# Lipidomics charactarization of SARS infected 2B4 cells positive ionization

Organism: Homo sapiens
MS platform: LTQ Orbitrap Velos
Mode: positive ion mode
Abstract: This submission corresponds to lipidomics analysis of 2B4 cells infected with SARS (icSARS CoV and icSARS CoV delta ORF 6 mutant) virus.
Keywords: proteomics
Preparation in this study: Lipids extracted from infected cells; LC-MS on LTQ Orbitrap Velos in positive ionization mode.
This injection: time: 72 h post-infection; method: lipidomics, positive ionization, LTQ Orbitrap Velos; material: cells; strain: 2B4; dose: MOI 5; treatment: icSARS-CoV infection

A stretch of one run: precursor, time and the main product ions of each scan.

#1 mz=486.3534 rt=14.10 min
"Peak m/z","Relative intensity"
"468.2897","5"
"450.3205","6"
"393.1118","8"
"386.2130","70"
"385.2094","100"
"367.1976","6"
"292.1890","5"
"285.1207","7"
"121.0278","12"
"105.0335","6"

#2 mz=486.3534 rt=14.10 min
"Peak m/z","Relative intensity"
"469.2734","14"
"468.2997","10"
"467.3292","3"
"450.3532","7"
"413.2297","3"
"399.2399","100"
"386.2010","9"
"385.2244","18"

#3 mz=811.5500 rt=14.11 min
"Peak m/z","Relative intensity"
"795.2501","5"
"794.5304","100"
"793.6002","86"
"752.2072","3"
"751.5519","69"
"750.5872","17"
"749.5901","4"
"184.0190","3"

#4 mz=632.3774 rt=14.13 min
"Peak m/z","Relative intensity"
"615.4088","94"
"614.4219","10"
"597.3459","45"
"572.4111","12"
"559.2672","59"
"541.2825","100"
"503.2142","17"
"393.1647","13"
"259.1310","37"
"219.0515","11"

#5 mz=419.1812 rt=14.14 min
"Peak m/z","Relative intensity"
"402.2682","13"
"401.2450","82"
"400.2446","14"
"383.2110","90"
"363.1771","48"
"349.2690","42"
"345.2257","36"
"317.1857","19"
"288.3030","13"
"135.0496","100"

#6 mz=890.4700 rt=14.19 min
"Peak m/z","Relative intensity"
"873.5333","23"
"855.5649","18"
"779.4514","100"
"778.4203","25"
"739.3598","34"
"705.4335","53"
"704.4093","17"
"495.2749","56"
"494.2594","66"
"493.2612","36"

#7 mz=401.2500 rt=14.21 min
"Peak m/z","Relative intensity"
"383.2261","4"
"363.2638","5"
"341.1860","3"
"301.1454","100"
"300.1494","45"
"299.1315","20"
"201.0326","7"
"200.0260","6"
"199.0270","8"

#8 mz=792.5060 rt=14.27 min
"Peak m/z","Relative intensity"
"749.5411","100"
"705.4954","4"
"651.5848","34"
"607.5944","13"
"184.0227","5"

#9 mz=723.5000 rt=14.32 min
"Peak m/z","Relative intensity"
"707.2308","4"
"706.4993","100"
"705.6643","12"
"663.4856","25"
"662.5118","4"

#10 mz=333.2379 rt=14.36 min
"Peak m/z","Relative intensity"
"315.2005","45"
"314.2659","12"
"305.1267","6"
"303.2460","10"
"287.2030","7"
"277.1978","8"
"270.2109","5"
"263.7565","5"
"263.1136","100"
"233.1140","12"

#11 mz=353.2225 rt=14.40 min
"Peak m/z","Relative intensity"
"336.2634","8"
"335.2195","29"
"325.2080","5"
"317.2073","4"
"309.1684","14"
"297.1443","100"
"295.1342","13"
"291.1788","4"
"279.1509","11"
"253.1133","20"

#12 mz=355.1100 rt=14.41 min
"Peak m/z","Relative intensity"
"355.1075","31"
"337.1907","46"
"336.2067","9"
"325.0385","8"
"319.1794","13"
"299.1157","100"
"298.1337","27"
"297.1436","8"
"281.1964","11"
"203.0419","21"

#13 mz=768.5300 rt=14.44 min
"Peak m/z","Relative intensity"
"752.2293","4"
"751.4953","100"
"750.5894","61"
"708.5128","10"
"707.5300","3"
"627.5632","8"

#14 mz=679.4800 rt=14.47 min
"Peak m/z","Relative intensity"
"663.1097","5"
"662.4545","100"
"661.5488","39"
"619.4673","16"
"618.5186","3"

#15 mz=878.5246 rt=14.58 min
"Peak m/z","Relative intensity"
"861.5504","8"
"860.4243","9"
"843.4497","88"
"801.5759","9"
"613.3246","8"
"499.1832","17"
"457.2823","7"
"385.1676","25"
"271.0024","100"
"229.0547","10"

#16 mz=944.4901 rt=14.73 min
"Peak m/z","Relative intensity"
"928.5878","100"
"927.5751","18"
"910.5710","9"
"809.7296","6"
"778.5290","10"
"760.4672","11"
"742.3965","8"
"494.3434","16"
"493.3344","12"
"475.2487","6"

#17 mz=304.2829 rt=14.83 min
"Peak m/z","Relative intensity"
"287.2111","6"
"286.2571","49"
"256.2646","100"
"234.1282","3"
"233.1678","9"
"122.0392","62"
"118.1130","5"

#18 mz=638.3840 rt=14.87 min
"Peak m/z","Relative intensity"
"621.4506","46"
"620.4535","100"
"619.6108","6"
"602.4004","5"
"578.4260","6"
"577.4233","5"

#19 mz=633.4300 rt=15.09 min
"Peak m/z","Relative intensity"
"617.4367","41"
"616.4150","100"
"573.4231","57"

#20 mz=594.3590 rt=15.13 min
"Peak m/z","Relative intensity"
"578.1058","3"
"577.3920","100"
"576.4479","32"
"559.2564","4"
"521.3056","5"
"184.0465","3"

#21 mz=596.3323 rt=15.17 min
"Peak m/z","Relative intensity"
"184.0694","100"

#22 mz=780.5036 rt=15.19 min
"Peak m/z","Relative intensity"
"763.5070","100"
"762.4697","7"
"720.5142","52"
"719.5643","7"
"637.3299","6"
"335.2021","11"
"291.1818","23"
"279.0809","8"
"247.1309","6"
"235.0349","18"

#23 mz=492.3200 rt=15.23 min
"Peak m/z","Relative intensity"
"492.3259","100"
"456.3495","26"
"455.3454","23"
"436.2323","8"
"422.2843","8"
"421.3239","11"
"418.2219","19"
"380.1675","19"
"362.1602","10"
"121.0642","13"

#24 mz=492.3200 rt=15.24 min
"Peak m/z","Relative intensity"
"483.8810","3"
"475.2844","100"
"474.3050","12"
"456.2950","5"
"436.2202","11"
"421.2845","5"
"419.2197","3"

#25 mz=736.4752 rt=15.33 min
"Peak m/z","Relative intensity"
"719.5078","100"
"718.6685","4"
"676.4937","40"
"675.5129","4"
"593.4173","5"
"335.2313","7"
"291.1971","14"
"279.0967","4"
"235.0623","9"

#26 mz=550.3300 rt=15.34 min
"Peak m/z","Relative intensity"
"541.4014","8"
"533.3838","100"
"532.3696","19"
"514.4243","5"
"507.2548","48"
"506.2695","8"
"427.2768","4"
"409.3161","5"
"265.1401","13"
"228.0629","5"

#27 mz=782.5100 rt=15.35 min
"Peak m/z","Relative intensity"
"765.5206","100"
"764.4933","99"
"723.5360","24"
"336.2160","18"
"335.1755","18"
"292.1968","32"
"291.1852","38"
"279.0688","15"
"236.0494","16"
"235.0446","34"

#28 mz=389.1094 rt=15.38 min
"Peak m/z","Relative intensity"
"371.2224","100"
"370.2800","24"
"361.2402","16"
"353.2020","42"
"352.2191","22"
"351.1994","28"
"333.1264","57"
"332.1795","14"
"315.1518","21"
"297.0500","17"

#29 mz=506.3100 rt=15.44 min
"Peak m/z","Relative intensity"
"489.3192","100"
"488.3538","13"
"407.1870","6"
"324.9937","3"
"265.1284","8"

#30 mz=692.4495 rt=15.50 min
"Peak m/z","Relative intensity"
"676.1011","4"
"675.4497","100"
"632.4744","29"
"631.4647","3"
"549.2998","8"
"335.2004","8"
"291.1765","13"
"279.0846","5"
"247.1342","3"
"235.0436","10"

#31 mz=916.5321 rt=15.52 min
"Peak m/z","Relative intensity"
"899.5223","100"
"773.3411","8"
"335.2026","28"
"327.0638","19"
"317.2305","8"
"299.1262","8"
"291.1832","51"
"283.0266","48"
"247.1303","13"
"238.9888","9"

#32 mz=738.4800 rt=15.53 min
"Peak m/z","Relative intensity"
"721.5119","100"
"720.4807","36"
"336.2396","13"
"335.2405","10"
"293.2015","11"
"292.1873","24"
"291.1906","23"
"279.0998","9"
"236.0608","12"
"235.0506","23"

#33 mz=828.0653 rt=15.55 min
"Peak m/z","Relative intensity"
"811.0320","53"
"628.5637","6"
"454.0188","100"
"339.9808","42"

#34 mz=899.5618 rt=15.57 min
"Peak m/z","Relative intensity"
"808.5971","59"
"792.6104","22"
"765.4886","20"
"764.5694","23"
"748.5720","100"
"660.5127","39"
"616.4755","29"
"572.4687","42"
"528.4384","41"
"484.3597","26"

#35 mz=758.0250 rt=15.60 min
"Peak m/z","Relative intensity"
"740.8859","17"
"739.5681","6"
"698.5822","3"
"339.9583","100"
"183.9943","37"

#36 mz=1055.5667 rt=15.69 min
"Peak m/z","Relative intensity"
"554.2734","100"
"502.2686","66"
"413.2396","48"
"361.2310","27"

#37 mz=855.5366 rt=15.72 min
"Peak m/z","Relative intensity"
"764.5437","57"
"721.4635","23"
"720.5198","23"
"704.5037","100"
"616.4582","39"
"572.4047","33"
"528.3811","47"
"484.3472","38"
"340.1898","23"
"296.1459","23"

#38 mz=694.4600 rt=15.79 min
"Peak m/z","Relative intensity"
"677.4738","100"
"676.4547","13"
"551.3026","12"
"336.2428","10"
"335.2329","8"
"293.1892","11"
"292.1993","17"
"291.2018","17"
"236.0823","11"
"235.0682","16"

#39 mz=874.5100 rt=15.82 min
"Peak m/z","Relative intensity"
"857.5377","100"
"856.6395","11"
"731.3940","15"
"689.6838","33"
"335.2202","24"
"329.1528","13"
"291.1728","48"
"285.0318","35"
"283.0837","14"
"247.2507","17"

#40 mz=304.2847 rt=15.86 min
"Peak m/z","Relative intensity"
"287.1012","17"
"286.2536","59"
"285.1965","9"
"256.2649","100"
"248.0971","20"
"244.1805","28"
"242.2085","24"
"233.1234","10"
"212.2123","18"
"122.0526","75"

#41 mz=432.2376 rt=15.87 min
"Peak m/z","Relative intensity"
"415.2029","100"
"414.2341","15"
"413.3407","4"
"362.2606","26"
"361.2406","83"
"343.1822","4"
"318.2214","8"
"317.2120","27"
"288.2315","5"
"279.2001","5"

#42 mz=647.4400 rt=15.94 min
"Peak m/z","Relative intensity"
"631.4280","57"
"630.4255","100"
"587.4308","57"
"505.2671","14"
"335.2166","12"
"323.0969","4"
"291.1934","21"
"279.0875","6"
"247.1389","3"
"235.0545","14"

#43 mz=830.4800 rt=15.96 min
"Peak m/z","Relative intensity"
"813.4896","100"
"812.4995","83"
"687.3566","21"
"335.1955","41"
"292.1909","22"
"291.1767","79"
"285.0252","46"
"284.0396","15"
"283.0279","34"
"247.1377","21"

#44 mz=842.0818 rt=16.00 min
"Peak m/z","Relative intensity"
"825.0355","45"
"731.4055","3"
"656.5397","4"
"486.0376","4"
"468.0271","100"
"339.9647","31"

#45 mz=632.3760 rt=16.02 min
"Peak m/z","Relative intensity"
"615.3939","27"
"597.3584","7"
"559.3135","15"
"529.9941","5"
"529.3829","100"
"403.2418","19"
"341.1637","4"
"335.2315","13"
"291.2215","14"
"219.0984","5"

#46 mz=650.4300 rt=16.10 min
"Peak m/z","Relative intensity"
"633.4201","41"
"632.4200","100"
"506.2745","30"
"336.2234","22"
"335.2352","14"
"292.1928","36"
"291.2005","28"
"279.0858","13"
"236.0690","16"
"235.0589","30"

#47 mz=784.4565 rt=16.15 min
"Peak m/z","Relative intensity"
"767.4278","100"
"641.3015","29"
"335.2102","38"
"327.0542","23"
"317.1845","10"
"291.1855","72"
"283.0454","65"
"247.1553","17"
"239.0168","13"
"194.9932","11"

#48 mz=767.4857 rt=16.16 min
"Peak m/z","Relative intensity"
"750.5107","24"
"676.4777","52"
"616.4644","100"
"528.3840","54"
"484.3438","41"
"471.3140","36"
"440.3338","51"
"384.2480","24"
"340.2015","33"
"296.1484","44"

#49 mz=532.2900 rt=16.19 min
"Peak m/z","Relative intensity"
"486.3603","8"
"391.2731","100"
"390.2842","65"
"389.2943","27"

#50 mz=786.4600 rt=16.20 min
"Peak m/z","Relative intensity"
"769.4362","100"
"768.4943","35"
"643.2851","26"
"335.1835","35"
"329.0626","20"
"291.1704","72"
"285.0274","54"
"282.9902","18"
"247.1369","20"
"183.9955","29"

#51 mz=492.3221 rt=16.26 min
"Peak m/z","Relative intensity"
"483.8962","28"
"475.9111","5"
"475.2863","100"
"474.3657","11"
"436.2301","28"
"435.2202","6"
"422.3155","5"
"421.3055","13"

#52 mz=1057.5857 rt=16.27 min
"Peak m/z","Relative intensity"
"530.3331","38"
"529.3113","9"
"528.3367","100"
"389.2533","12"
"388.3416","4"
"387.2968","57"

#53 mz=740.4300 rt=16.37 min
"Peak m/z","Relative intensity"
"723.4412","100"
"597.2963","40"
"335.2184","43"
"327.0603","25"
"291.1815","77"
"283.0449","63"
"247.1639","18"
"239.0021","13"
"194.9980","14"
"150.9213","13"

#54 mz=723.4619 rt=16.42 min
"Peak m/z","Relative intensity"
"706.5183","43"
"632.4812","48"
"572.4382","100"
"515.3257","36"
"484.3716","54"
"471.3550","38"
"440.3594","43"
"427.3314","26"
"340.2300","37"
"296.1863","51"

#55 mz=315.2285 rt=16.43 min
"Peak m/z","Relative intensity"
"297.1776","46"
"245.1279","38"
"227.1002","20"
"209.0909","100"
"187.0798","23"
"177.0696","19"
"165.0578","67"
"133.0498","57"
"117.0665","90"
"89.0838","16"

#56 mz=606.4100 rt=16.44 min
"Peak m/z","Relative intensity"
"589.4298","100"
"588.4056","52"
"463.2390","30"
"462.2445","36"
"336.2400","20"
"293.2120","12"
"292.1960","25"
"291.1904","21"
"236.0640","16"
"235.0637","23"

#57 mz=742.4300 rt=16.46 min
"Peak m/z","Relative intensity"
"725.4299","100"
"724.4639","25"
"599.2760","36"
"335.1975","36"
"329.0426","16"
"292.1719","13"
"291.1714","67"
"285.0266","48"
"247.1481","16"
"152.9360","16"

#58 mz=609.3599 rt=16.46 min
"Peak m/z","Relative intensity"
"609.7961","1"
"609.6119","1"
"609.5693","1"
"609.5225","1"
"609.3572","100"
"609.2017","1"
"609.1575","1"
"609.0684","1"
"609.0154","1"
"608.3738","11"

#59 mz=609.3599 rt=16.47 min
"Peak m/z","Relative intensity"
"600.9359","20"
"592.3352","100"
"591.4294","94"
"579.4909","15"
"573.4469","16"
"563.3424","24"
"553.3856","92"
"552.4285","17"
"549.3945","19"
"355.0328","73"

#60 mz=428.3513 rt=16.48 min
"Peak m/z","Relative intensity"
"428.3552","10"
"382.2179","100"
"381.2163","9"
"359.0284","8"
"282.1288","10"
"271.1515","11"
"210.1841","13"
"208.9528","10"
"133.0644","11"
"98.9838","20"
